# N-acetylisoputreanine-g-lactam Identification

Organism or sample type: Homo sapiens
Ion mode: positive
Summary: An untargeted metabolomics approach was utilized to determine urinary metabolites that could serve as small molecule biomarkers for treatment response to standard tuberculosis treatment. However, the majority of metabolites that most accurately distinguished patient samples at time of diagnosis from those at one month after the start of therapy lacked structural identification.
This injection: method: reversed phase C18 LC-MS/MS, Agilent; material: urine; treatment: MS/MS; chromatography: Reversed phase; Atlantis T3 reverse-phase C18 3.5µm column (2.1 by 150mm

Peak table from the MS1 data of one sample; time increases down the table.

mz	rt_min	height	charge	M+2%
145.046	24.09	2.9e3	-	-
130.092	24.09	2.3e3	-	-
97.037	24.09	1.4e3	-	-
100.468	24.10	1.7e3	-	-
117.071	24.12	3.0e3	-	-
123.064	24.12	2.0e3	-	-
146.083	24.14	2.3e3	-	-
98.997	24.14	1.7e3	-	-
87.091	24.15	1.6e3	-	-
113.050	24.16	2.0e3	-	-
219.002	24.17	1.4e3	-	-
61.280	24.19	1.5e3	-	-
102.053	24.20	2.8e3	-	-
201.158	24.20	2.2e3	-	-
131.984	24.20	2.1e3	-	-
255.033	24.20	1.9e3	-	-
100.418	24.22	2.3e3	-	-
299.023	24.22	1.9e3	-	-
159.013	24.23	1.4e3	-	-
202.052	24.24	2.3e3	-	-
219.996	24.24	1.6e3	-	-
222.002	24.24	1.5e3	-	-
100.352	24.25	2.8e3	-	-
113.058	24.25	1.9e3	-	-
87.089	24.26	1.9e3	-	-
89.066	24.26	1.8e3	-	-
61.302	24.26	1.5e3	-	-
131.075	24.26	1.3e3	-	-
160.098	24.28	1.9e3	-	-
202.049	24.29	1.6e3	-	-
223.000	24.30	2.3e3	-	-
138.060	24.30	2.2e3	-	-
158.977	24.30	1.8e3	-	-
189.053	24.33	2.7e3	-	-
201.162	24.33	2.2e3	-	-
129.017	24.34	1.7e3	-	-
98.995	24.34	1.6e3	-	-
61.280	24.34	1.5e3	-	-
146.984	24.34	1.3e3	-	-
195.000	24.35	2.4e3	-	-
